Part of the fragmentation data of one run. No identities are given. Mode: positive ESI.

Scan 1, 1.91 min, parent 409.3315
(409.3321, 100)
(165.0900, 22)
(177.0886, 12)
(179.1104, 11)
(151.0770, 10)
(391.3449, 10)
(307.2272, 7)
(293.2078, 7)
(71.0901, 6)
(191.1027, 6)
(275.2171, 5)
(205.1236, 5)
(247.1658, 5)
(219.1349, 4)

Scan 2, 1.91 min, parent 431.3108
(431.3142, 100)
(413.3426, 11)
(413.3895, 7)
(403.3574, 4)
(115.0533, 1)

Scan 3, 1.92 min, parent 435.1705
(435.1663, 100)
(229.0027, 36)
(183.0416, 14)
(165.0291, 11)
(379.0954, 9)
(117.0096, 5)
(417.3355, 5)
(379.1374, 4)
(183.0544, 3)
(159.0201, 3)
(229.0240, 3)
(82.9950, 2)
(147.0150, 2)
(334.1779, 2)

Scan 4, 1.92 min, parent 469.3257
(433.3826, 100)
(452.3777, 64)
(434.3528, 56)
(416.3596, 55)
(328.2928, 54)
(319.1966, 48)
(434.3739, 38)
(415.3532, 37)
(416.3376, 12)

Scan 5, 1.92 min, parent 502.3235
(502.3301, 100)
(443.2509, 39)
(459.2407, 10)
(104.1102, 4)
(443.2968, 2)
(459.2598, 2)
(339.2963, 2)
(104.1010, 1)

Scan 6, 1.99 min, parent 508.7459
(431.3418, 100)
(491.3760, 96)
(478.8188, 63)
(104.1010, 37)
(491.4480, 16)
(56.0673, 5)

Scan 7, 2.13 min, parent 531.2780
(119.0859, 100)
(472.2853, 68)
(472.3095, 32)
(397.2185, 29)
(342.3023, 18)
(133.0619, 17)
(471.1457, 13)
(289.1492, 13)
(411.1852, 12)
(289.1352, 10)
(261.1384, 8)
(247.1364, 6)
(235.1591, 6)
(471.2577, 5)

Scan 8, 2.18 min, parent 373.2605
(295.1949, 100)
(356.1163, 18)
(271.9440, 14)
(284.2713, 12)
(355.2088, 8)
(263.2385, 7)
(356.1701, 7)
(332.1879, 7)
(356.3356, 7)
(264.2510, 7)
(315.1669, 6)
(245.2225, 6)
(338.3085, 5)
(247.2394, 5)

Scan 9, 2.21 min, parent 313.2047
(149.0227, 100)
(295.1972, 77)
(91.0548, 65)
(205.0810, 12)
(205.0932, 9)
(149.0435, 3)
(205.1224, 3)
(121.0382, 3)
(121.0258, 2)
(119.0834, 2)
(212.1023, 2)
(65.0415, 1)

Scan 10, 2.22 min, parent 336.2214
(295.1940, 100)
(268.2638, 23)
(72.0475, 2)
(139.0804, 1)

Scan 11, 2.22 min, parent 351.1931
(310.1737, 100)
(127.0871, 21)
(197.1286, 19)
(267.1854, 15)
(308.1592, 14)
(240.0905, 11)
(152.0629, 7)
(333.2958, 7)
(208.0701, 5)
(84.0847, 2)

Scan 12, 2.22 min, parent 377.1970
(377.1957, 100)
(256.9630, 45)
(295.1904, 32)
(317.0283, 14)
(317.1853, 11)
(336.2211, 7)
(98.9771, 7)
(335.1899, 5)
(335.1808, 3)
(333.2289, 2)
(317.2008, 2)
(297.2621, 2)
(274.9724, 2)
(256.1515, 2)

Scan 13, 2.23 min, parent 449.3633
(449.3584, 100)
(413.3476, 7)
(431.3318, 4)
(432.8765, 3)
(403.3509, 3)
(431.3582, 2)
(403.3679, 1)

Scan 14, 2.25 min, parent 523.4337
(505.4185, 100)
(523.4351, 48)
(469.4013, 37)
(487.3962, 27)
(393.2959, 26)
(505.4416, 26)
(184.0748, 14)
(389.3445, 13)
(345.2642, 12)
(505.3305, 11)
(463.2157, 11)
(463.2987, 11)
(506.4146, 7)
(389.3724, 6)

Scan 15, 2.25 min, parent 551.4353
(295.1929, 100)
(533.4647, 23)
(487.4368, 15)
(491.3210, 12)
(59.0684, 6)
(515.4472, 5)
(249.2494, 5)
(104.1102, 3)
(184.0767, 3)
(393.4017, 3)
(391.3048, 3)
(295.2392, 3)
(491.1630, 2)

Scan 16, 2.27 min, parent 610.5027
(575.4632, 100)
(593.4758, 100)
(557.4501, 36)
(279.2307, 36)
(610.5079, 21)
(403.3609, 17)
(557.4756, 9)
(529.4755, 8)
(443.3813, 7)
(277.2247, 6)
(490.3282, 5)
(401.3489, 5)
(389.3302, 5)
(451.3394, 5)

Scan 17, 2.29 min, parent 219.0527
(98.9754, 100)
(159.0322, 30)
(158.9976, 19)
(203.1423, 11)
(202.1084, 6)
(121.1018, 4)
(54.9871, 4)
(147.1138, 4)
(159.0594, 3)
(119.0876, 3)
(116.9893, 3)
(133.1032, 2)
(99.9811, 2)
(170.1103, 2)

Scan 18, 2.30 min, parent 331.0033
(98.9859, 100)
(331.0078, 82)
(314.1510, 49)
(176.9864, 49)
(252.9977, 38)
(268.2645, 36)
(149.0213, 36)
(150.0253, 27)
(91.0558, 25)
(92.0579, 23)
(174.9948, 18)
(240.0709, 15)
(314.2660, 11)
(100.9920, 10)

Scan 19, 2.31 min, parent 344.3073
(344.3084, 100)
(327.0790, 83)
(327.0089, 32)
(98.9847, 20)
(268.2981, 15)
(251.0029, 12)
(174.9925, 11)
(152.0608, 5)
(215.0251, 4)
(228.1034, 3)
(327.3448, 3)
(233.0348, 3)
(327.2021, 2)
(153.0741, 2)

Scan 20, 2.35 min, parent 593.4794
(593.4734, 100)
(575.4697, 26)
(576.4749, 12)
(558.4575, 12)
(557.4482, 7)
(533.3539, 4)
(563.3270, 3)
(403.3604, 3)
(540.4442, 2)
(391.3576, 2)
(317.1804, 2)
(307.2177, 2)
(462.3617, 2)
(279.2339, 2)

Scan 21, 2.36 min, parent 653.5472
(653.5469, 100)
(59.0631, 12)
(580.2449, 5)
(546.3624, 4)
(593.3834, 4)
(636.3049, 4)
(524.3844, 4)
(635.3774, 3)
(533.3456, 2)
(633.4310, 2)
(355.2115, 2)
(600.4483, 2)
(593.3241, 2)
(593.4857, 2)

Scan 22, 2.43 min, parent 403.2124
(403.2154, 100)
(321.2068, 23)
(343.2052, 8)
(121.0976, 1)

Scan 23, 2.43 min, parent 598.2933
(598.2951, 100)
(580.5179, 7)
(104.1057, 6)
(580.4916, 5)
(506.2785, 4)
(538.1957, 3)
(459.2127, 2)
(341.3248, 2)
(317.1904, 2)
(458.2650, 2)
(580.4416, 1)
(563.5162, 1)

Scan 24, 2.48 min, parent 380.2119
(321.2113, 100)
(339.1831, 98)
(380.2155, 66)
(170.9950, 19)
(322.2180, 18)
(185.0099, 16)
(337.1639, 13)
(199.0270, 12)
(337.1798, 11)
(156.9810, 10)
(153.0226, 10)
(195.1258, 8)
(338.2108, 7)
(255.0861, 7)

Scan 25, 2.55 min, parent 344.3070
(344.3089, 100)
(327.0793, 60)
(327.0092, 19)
(268.2993, 16)
(98.9848, 11)
(251.0005, 8)
(174.9916, 7)
(58.0668, 4)
(215.0288, 3)
(152.0618, 3)
(233.0385, 2)
(153.0717, 2)
(251.0476, 1)
(327.1990, 1)

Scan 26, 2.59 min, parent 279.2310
(98.9758, 100)
(149.0226, 100)
(159.0325, 79)
(201.0466, 48)
(158.9979, 39)
(279.2345, 23)
(219.0914, 22)
(219.0520, 11)
(205.0867, 8)
(261.2234, 6)
(173.0491, 5)
(121.0292, 5)
(209.1492, 5)
(177.0430, 4)

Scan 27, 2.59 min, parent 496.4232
(479.4004, 100)
(443.3806, 72)
(496.4243, 72)
(184.0748, 53)
(283.1730, 39)
(478.3176, 16)
(461.4101, 16)
(479.4842, 13)
(395.2438, 12)
(313.2744, 11)
(461.3754, 10)
(452.3579, 9)
(104.1163, 9)
(435.3690, 6)

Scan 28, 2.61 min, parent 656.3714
(639.3127, 100)
(583.2508, 33)
(582.2451, 9)
(527.1894, 7)
(526.1828, 3)
(638.3103, 3)
(637.2969, 2)
(394.0874, 1)

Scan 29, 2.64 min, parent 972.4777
(637.3058, 100)
(654.3318, 26)
(972.4846, 20)
(581.2430, 15)
(638.3075, 8)
(655.3392, 2)
(525.1777, 2)

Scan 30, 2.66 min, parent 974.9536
(637.3065, 100)
(659.2880, 83)
(974.9597, 62)
(581.2448, 17)
(654.3329, 15)
(638.3076, 11)
(660.2881, 7)
(639.3084, 4)
(525.1827, 3)
(644.3141, 3)
(640.3155, 3)
(966.4602, 2)
(656.3393, 2)
(657.3396, 2)

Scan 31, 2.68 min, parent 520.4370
(503.4105, 100)
(240.1660, 28)
(239.1623, 22)
(251.2041, 19)
(467.3852, 17)
(279.2297, 17)
(223.1673, 13)
(485.3939, 13)
(163.1497, 9)
(184.0731, 7)
(391.2827, 6)
(303.2350, 6)
(467.4117, 6)
(341.2474, 5)

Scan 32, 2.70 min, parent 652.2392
(184.0714, 100)
(581.2521, 51)
(637.3049, 35)
(637.3353, 27)
(581.2106, 25)
(635.2899, 20)
(592.2344, 19)
(592.4148, 13)
(592.1984, 13)
(438.1850, 11)
(592.2654, 6)
(393.1061, 5)

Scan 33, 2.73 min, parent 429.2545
(295.1935, 100)
(429.2518, 89)
(369.2274, 16)
(309.2170, 10)
(369.2515, 2)

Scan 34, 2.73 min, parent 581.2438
(581.2409, 100)
(525.1725, 18)
(393.0821, 9)
(469.1259, 6)
(469.1134, 4)
(337.0320, 3)
(337.0561, 3)
(546.4980, 1)

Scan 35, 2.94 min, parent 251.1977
(149.0226, 100)
(177.0549, 20)
(205.0818, 7)
(121.0290, 6)
(59.0528, 6)
(233.1147, 5)
(98.9846, 3)
(67.0556, 3)
(127.0841, 3)
(209.1716, 2)
(117.0891, 2)
(93.0325, 2)
(135.1139, 2)
(167.1066, 2)

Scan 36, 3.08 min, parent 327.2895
(327.2906, 100)
(98.9852, 36)
(174.9919, 18)
(251.0012, 17)
(215.0234, 5)
(251.0388, 4)
(152.0608, 3)
(310.2340, 3)
(271.2636, 2)
(57.0720, 2)
(80.9745, 2)
(95.0854, 2)
(57.0359, 2)
(71.0884, 2)

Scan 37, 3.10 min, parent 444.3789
(324.2280, 100)
(323.2274, 29)
(310.2148, 21)
(384.2527, 19)
(309.2080, 6)
(342.2426, 5)
(341.2371, 3)
(427.3050, 3)
(427.3872, 3)
(315.1778, 3)
(383.2487, 2)
(233.1925, 2)
(384.2979, 2)
(409.3826, 2)

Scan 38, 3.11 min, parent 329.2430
(329.2426, 100)
(98.9848, 43)
(174.9901, 19)
(252.9978, 15)
(176.9868, 11)
(250.9999, 9)
(270.1371, 2)
(312.1431, 1)
(199.1753, 1)
(183.0768, 1)

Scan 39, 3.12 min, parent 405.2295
(405.2294, 100)
(323.2238, 43)
(387.3327, 9)
(95.0851, 5)
(388.3208, 5)
(327.2890, 4)
(253.2679, 4)
(345.2967, 3)
(322.2101, 3)
(364.2441, 2)
(327.2958, 2)
(67.0540, 2)
(81.0678, 2)
(177.1302, 2)

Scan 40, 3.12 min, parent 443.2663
(323.2252, 100)
(443.2669, 28)
(309.2122, 26)
(383.2467, 17)
(383.2855, 6)
(341.2330, 2)
(324.2363, 2)
(341.2470, 1)
(383.1855, 1)

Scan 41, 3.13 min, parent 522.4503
(505.4287, 100)
(522.4460, 38)
(487.4245, 28)
(469.3963, 23)
(283.2593, 15)
(505.4612, 10)
(481.2172, 10)
(469.4388, 10)
(421.1713, 9)
(393.2967, 5)
(104.1047, 3)
(81.0732, 2)

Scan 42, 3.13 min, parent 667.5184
(667.5173, 100)
(309.2105, 17)
(323.2263, 12)
(607.4940, 10)
(383.2425, 4)
(665.3864, 1)
(649.4966, 1)
(365.2307, 1)
(309.2407, 1)
(322.1936, 1)
(625.5049, 1)
(415.2766, 1)

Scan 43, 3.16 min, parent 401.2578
(341.0937, 100)
(323.2235, 76)
(401.2615, 33)
(312.2955, 27)
(384.3084, 19)
(343.1867, 10)
(383.3423, 9)
(383.2942, 8)
(360.2290, 8)
(342.1961, 7)
(383.3218, 6)
(323.2513, 6)
(88.1099, 5)
(109.0994, 5)

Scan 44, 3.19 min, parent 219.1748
(98.9762, 100)
(219.1775, 70)
(159.0326, 31)
(203.1436, 15)
(158.9998, 8)
(54.9877, 8)
(145.0995, 5)
(121.0999, 5)
(175.1425, 4)
(119.0778, 4)
(159.0718, 3)
(158.9910, 3)
(133.1025, 3)
(131.0865, 2)

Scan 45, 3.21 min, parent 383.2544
(323.2258, 100)
(383.2535, 49)
(309.2098, 7)
(341.2417, 3)
(366.2409, 3)
(157.1036, 2)
(81.0698, 1)
(107.0469, 1)
(163.1502, 1)
(247.2390, 1)
(219.2081, 1)

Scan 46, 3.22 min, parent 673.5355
(329.2439, 100)
(673.5330, 82)
(367.2775, 15)
(631.5016, 6)
(613.4885, 6)
(389.2630, 4)
(599.4870, 2)

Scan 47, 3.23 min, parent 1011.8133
(1011.8098, 100)
(667.5171, 87)
(727.5387, 10)
(309.2090, 6)
(951.7064, 2)
(383.2491, 2)
(951.6115, 2)
(653.5147, 2)
(383.2290, 1)
(323.2295, 1)

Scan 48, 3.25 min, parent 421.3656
(421.3661, 100)
(257.0033, 11)
(198.9596, 5)
(339.1936, 4)
(300.9850, 3)
(321.1431, 3)
(379.2117, 3)
(300.9981, 2)
(361.0522, 2)
(386.3504, 2)
(149.0243, 2)
(339.2044, 2)
(403.3524, 2)
(257.0293, 2)

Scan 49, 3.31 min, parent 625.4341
(625.4272, 100)
(565.3579, 65)
(607.4899, 29)
(607.4495, 25)
(565.2234, 23)
(521.1857, 19)
(568.6084, 9)
(525.6774, 9)
(521.2186, 8)
(566.2028, 7)
(563.2043, 7)
(521.2357, 6)
(515.3297, 6)
(565.4155, 4)

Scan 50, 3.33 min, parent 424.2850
(323.2233, 100)
(239.1449, 61)
(323.2458, 26)
(364.0286, 23)
(266.1594, 20)
(214.9862, 17)
(364.2091, 16)
(364.2306, 16)
(407.3533, 14)
(383.2587, 13)
(237.1551, 13)
(133.0844, 13)
(407.2294, 10)
(89.0604, 10)

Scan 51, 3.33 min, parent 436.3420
(436.3361, 100)
(149.0222, 96)
(391.2966, 73)
(391.2818, 55)
(419.3140, 25)
(167.0352, 20)
(353.2125, 18)
(309.2657, 16)
(279.1680, 12)
(271.9698, 12)
(88.1183, 12)
(376.2683, 11)
(376.0110, 11)
(293.1767, 10)

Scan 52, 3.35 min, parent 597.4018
(219.1740, 100)
(597.4013, 77)
(562.4855, 32)
(580.4970, 16)
(580.3685, 9)
(319.2248, 8)
(544.4702, 7)
(281.2495, 6)
(553.2494, 6)
(580.4126, 4)
(317.2734, 4)
(317.2123, 4)
(195.1036, 4)
(537.2470, 4)

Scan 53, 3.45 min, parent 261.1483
(98.9785, 100)
(140.0029, 67)
(99.9853, 35)
(141.0072, 30)
(158.9955, 26)
(261.1452, 26)
(159.0312, 24)
(140.9617, 23)
(201.0642, 23)
(99.9760, 18)
(160.0377, 16)
(99.0102, 6)
(54.9858, 5)
(139.0011, 4)

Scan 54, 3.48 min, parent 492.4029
(102.1280, 100)
(492.4019, 68)
(475.2987, 45)
(363.1715, 40)
(419.2346, 22)
(307.1096, 19)
(251.0487, 7)
(391.2859, 7)
(149.0203, 6)
(475.3571, 4)
(60.0796, 3)
(391.2684, 3)
(101.1148, 2)
(175.1158, 2)

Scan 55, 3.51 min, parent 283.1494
(114.9616, 100)
(283.1530, 78)
(227.0860, 34)
(171.0215, 27)
(163.0241, 18)
(102.9714, 15)
(224.1083, 10)
(227.1027, 9)
(114.0408, 9)
(266.1155, 8)
(223.0061, 6)
(223.1067, 6)
(182.0554, 6)
(161.0442, 5)

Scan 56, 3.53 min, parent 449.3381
(449.3380, 100)
(59.0637, 52)
(279.2349, 10)
(263.1513, 4)
(431.3564, 1)
(93.0765, 1)
(153.1468, 1)
(137.1284, 1)

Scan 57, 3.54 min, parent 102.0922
(60.0477, 100)
(102.0931, 64)
(60.0841, 6)
(58.0679, 2)
(74.0986, 2)

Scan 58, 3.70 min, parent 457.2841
(457.2845, 100)
(323.2268, 99)
(397.2687, 23)
(173.0432, 2)
(341.2371, 2)
(401.2154, 2)
(337.2318, 2)
(285.1656, 2)
(337.2485, 1)
(322.2097, 1)
(191.0199, 1)
(439.2865, 1)
(367.2552, 1)

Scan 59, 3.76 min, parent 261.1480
(98.9758, 100)
(141.0038, 19)
(160.0456, 15)
(139.9986, 14)
(201.0289, 14)
(159.0324, 13)
(99.9744, 10)
(201.0661, 9)
(99.9839, 8)
(158.9884, 8)
(140.9898, 7)
(140.0224, 7)
(111.0423, 6)
(201.0510, 6)

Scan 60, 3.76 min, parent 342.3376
(342.3371, 100)
(314.3411, 35)
(296.3258, 15)
(324.3196, 13)
(325.2185, 10)
(324.3470, 7)
(325.3214, 5)
(325.2650, 3)
(325.2829, 3)
(167.1516, 3)
(255.1322, 2)
(173.0968, 2)
(315.6977, 2)
(72.0469, 2)

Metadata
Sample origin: Homo sapiens
Study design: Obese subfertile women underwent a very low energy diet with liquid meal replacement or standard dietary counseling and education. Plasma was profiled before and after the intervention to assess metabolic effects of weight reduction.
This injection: material: plasma
Title: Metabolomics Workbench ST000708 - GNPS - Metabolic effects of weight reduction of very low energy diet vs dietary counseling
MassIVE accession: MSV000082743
